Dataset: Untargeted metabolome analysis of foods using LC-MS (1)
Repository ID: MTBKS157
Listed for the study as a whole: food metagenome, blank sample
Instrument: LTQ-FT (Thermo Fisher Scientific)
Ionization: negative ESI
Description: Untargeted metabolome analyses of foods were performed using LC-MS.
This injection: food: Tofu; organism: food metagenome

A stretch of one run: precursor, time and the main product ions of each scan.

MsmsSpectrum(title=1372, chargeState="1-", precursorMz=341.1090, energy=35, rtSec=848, peaks=[
    (100.992, 6),
    (113.000, 18),
    (118.945, 14),
    (125.009, 2),
    (130.912, 6),
    (142.954, 17),
    (148.942, 5),
    (161.042, 26),
    (178.987, 100),
    (266.755, 2)
])

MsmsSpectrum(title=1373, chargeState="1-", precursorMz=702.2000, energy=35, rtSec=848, peaks=[
    (442.957, 3),
    (503.074, 3),
    (539.143, 4),
    (665.265, 100),
    (666.347, 32)
])

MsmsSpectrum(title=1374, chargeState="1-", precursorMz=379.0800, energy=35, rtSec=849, peaks=[
    (217.080, 8),
    (341.136, 100),
    (342.159, 31),
    (343.139, 11)
])

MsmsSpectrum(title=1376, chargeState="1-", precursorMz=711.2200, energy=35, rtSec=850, peaks=[
    (368.985, 13),
    (519.203, 5),
    (575.328, 5),
    (656.515, 3),
    (665.332, 100),
    (675.224, 12),
    (679.149, 3),
    (693.144, 3)
])

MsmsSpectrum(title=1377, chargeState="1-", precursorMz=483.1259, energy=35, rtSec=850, peaks=[
    (187.072, 5),
    (215.132, 8),
    (240.989, 8),
    (259.118, 11),
    (284.998, 3),
    (303.099, 100),
    (465.177, 13)
])

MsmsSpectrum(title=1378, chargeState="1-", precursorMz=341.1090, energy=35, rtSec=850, peaks=[
    (100.920, 8),
    (112.998, 15),
    (118.917, 13),
    (131.013, 4),
    (142.967, 17),
    (148.957, 4),
    (160.959, 18),
    (179.025, 100),
    (281.013, 2),
    (297.232, 3)
])

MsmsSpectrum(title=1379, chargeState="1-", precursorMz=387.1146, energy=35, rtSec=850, peaks=[
    (190.963, 6),
    (283.126, 2),
    (341.242, 100),
    (368.894, 5)
])

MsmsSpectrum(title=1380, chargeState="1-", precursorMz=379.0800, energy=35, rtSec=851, peaks=[
    (217.006, 9),
    (341.153, 100),
    (342.160, 25),
    (343.252, 12)
])

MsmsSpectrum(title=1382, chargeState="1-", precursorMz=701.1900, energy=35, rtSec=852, peaks=[
    (341.067, 2),
    (443.064, 3),
    (503.111, 2),
    (539.226, 3),
    (665.256, 100)
])

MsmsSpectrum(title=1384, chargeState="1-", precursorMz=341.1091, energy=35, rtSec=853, peaks=[
    (100.868, 5),
    (112.952, 18),
    (118.909, 16),
    (131.009, 8),
    (143.006, 20),
    (148.875, 4),
    (161.011, 18),
    (178.999, 100),
    (281.234, 2)
])

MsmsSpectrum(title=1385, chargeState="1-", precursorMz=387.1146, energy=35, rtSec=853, peaks=[
    (191.044, 4),
    (283.159, 2),
    (341.152, 100),
    (368.967, 4)
])

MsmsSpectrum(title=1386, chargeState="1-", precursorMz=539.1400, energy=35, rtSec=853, peaks=[
    (340.995, 3),
    (377.200, 11),
    (503.298, 100)
])

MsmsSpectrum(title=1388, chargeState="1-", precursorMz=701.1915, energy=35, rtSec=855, peaks=[
    (341.111, 2),
    (443.011, 3),
    (503.091, 3),
    (539.209, 3),
    (665.222, 100)
])

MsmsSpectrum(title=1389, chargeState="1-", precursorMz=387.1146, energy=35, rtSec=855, peaks=[
    (190.942, 3),
    (283.000, 3),
    (297.077, 2),
    (341.206, 100),
    (368.961, 3)
])

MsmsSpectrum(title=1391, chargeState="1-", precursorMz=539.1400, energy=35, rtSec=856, peaks=[
    (377.241, 12),
    (503.334, 100)
])

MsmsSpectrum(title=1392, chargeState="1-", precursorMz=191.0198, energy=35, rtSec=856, peaks=[
    (110.950, 100),
    (128.949, 3),
    (172.969, 27)
])

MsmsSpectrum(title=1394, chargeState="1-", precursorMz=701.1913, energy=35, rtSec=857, peaks=[
    (383.238, 2),
    (442.943, 3),
    (503.123, 2),
    (539.158, 3),
    (665.263, 100)
])

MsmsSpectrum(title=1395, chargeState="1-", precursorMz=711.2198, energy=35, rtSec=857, peaks=[
    (504.184, 32),
    (520.359, 22),
    (666.535, 100),
    (676.226, 36)
])

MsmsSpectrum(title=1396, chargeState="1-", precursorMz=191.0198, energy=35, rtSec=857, peaks=[
    (110.873, 100),
    (128.997, 3),
    (172.990, 25)
])

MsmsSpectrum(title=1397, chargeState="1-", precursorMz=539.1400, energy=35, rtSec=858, peaks=[
    (341.061, 2),
    (377.157, 11),
    (503.245, 100)
])

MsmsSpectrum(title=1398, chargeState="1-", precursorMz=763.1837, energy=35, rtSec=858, peaks=[
    (340.910, 8),
    (383.248, 5),
    (412.750, 2),
    (421.114, 11),
    (442.914, 6),
    (491.979, 3),
    (503.131, 3),
    (601.295, 15),
    (629.318, 3),
    (665.307, 100),
    (708.296, 2),
    (745.416, 14)
])

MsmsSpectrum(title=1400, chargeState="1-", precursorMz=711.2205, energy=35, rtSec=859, peaks=[
    (342.191, 9),
    (369.364, 6),
    (370.062, 16),
    (449.233, 6),
    (519.689, 15),
    (521.128, 14),
    (571.029, 13),
    (573.976, 5),
    (577.682, 7),
    (608.006, 15),
    (614.228, 8),
    (665.458, 53),
    (666.414, 100),
    (667.352, 4),
    (667.962, 4),
    (675.985, 21),
    (694.270, 6),
    (695.090, 10)
])

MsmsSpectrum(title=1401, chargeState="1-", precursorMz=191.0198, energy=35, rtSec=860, peaks=[
    (110.986, 100),
    (128.998, 2),
    (172.974, 27)
])

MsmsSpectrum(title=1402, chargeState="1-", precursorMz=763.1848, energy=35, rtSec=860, peaks=[
    (341.009, 2),
    (383.285, 4),
    (420.952, 4),
    (442.987, 3),
    (473.367, 2),
    (484.964, 3),
    (503.049, 2),
    (601.177, 12),
    (633.266, 2),
    (665.286, 100),
    (687.206, 2),
    (745.272, 14)
])

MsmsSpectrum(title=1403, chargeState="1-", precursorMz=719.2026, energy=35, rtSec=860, peaks=[
    (295.176, 8),
    (305.083, 19),
    (377.071, 100),
    (436.944, 52),
    (459.164, 9),
    (496.138, 29),
    (497.196, 35),
    (527.092, 83),
    (539.317, 15),
    (557.252, 50),
    (579.979, 14),
    (615.430, 11),
    (620.531, 10),
    (628.717, 8),
    (645.541, 11),
    (682.982, 29),
    (687.731, 10),
    (701.116, 12)
])

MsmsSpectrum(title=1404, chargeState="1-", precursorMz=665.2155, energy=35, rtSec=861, peaks=[
    (221.145, 9),
    (323.151, 7),
    (341.022, 29),
    (383.272, 100),
    (425.505, 2),
    (442.929, 25),
    (485.160, 29),
    (503.107, 6),
    (619.097, 3)
])

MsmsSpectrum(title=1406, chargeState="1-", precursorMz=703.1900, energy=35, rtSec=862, peaks=[
    (341.085, 3),
    (383.244, 2),
    (442.971, 3),
    (503.171, 4),
    (541.120, 3),
    (665.241, 100),
    (666.286, 79),
    (667.275, 24)
])

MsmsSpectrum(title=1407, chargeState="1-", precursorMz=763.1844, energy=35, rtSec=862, peaks=[
    (259.083, 5),
    (311.238, 2),
    (340.996, 3),
    (383.319, 9),
    (413.063, 2),
    (421.125, 2),
    (442.860, 2),
    (485.371, 4),
    (601.151, 15),
    (628.943, 2),
    (665.366, 100),
    (689.333, 6),
    (719.419, 4),
    (745.232, 20)
])

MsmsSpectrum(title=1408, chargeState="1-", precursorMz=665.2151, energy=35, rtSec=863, peaks=[
    (221.066, 8),
    (280.815, 4),
    (323.184, 8),
    (341.049, 26),
    (383.145, 100),
    (442.931, 19),
    (472.917, 2),
    (485.279, 26),
    (503.105, 4),
    (597.114, 3),
    (626.909, 2),
    (629.013, 2)
])

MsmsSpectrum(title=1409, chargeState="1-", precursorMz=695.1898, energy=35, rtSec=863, peaks=[
    (268.266, 22),
    (291.143, 40),
    (422.163, 25),
    (465.059, 100),
    (483.307, 40),
    (503.029, 62),
    (507.174, 53),
    (551.386, 25),
    (555.978, 46),
    (559.288, 69),
    (566.855, 20),
    (585.025, 46),
    (592.811, 19),
    (648.860, 92),
    (651.528, 22),
    (659.067, 86),
    (676.305, 81),
    (677.515, 90)
])
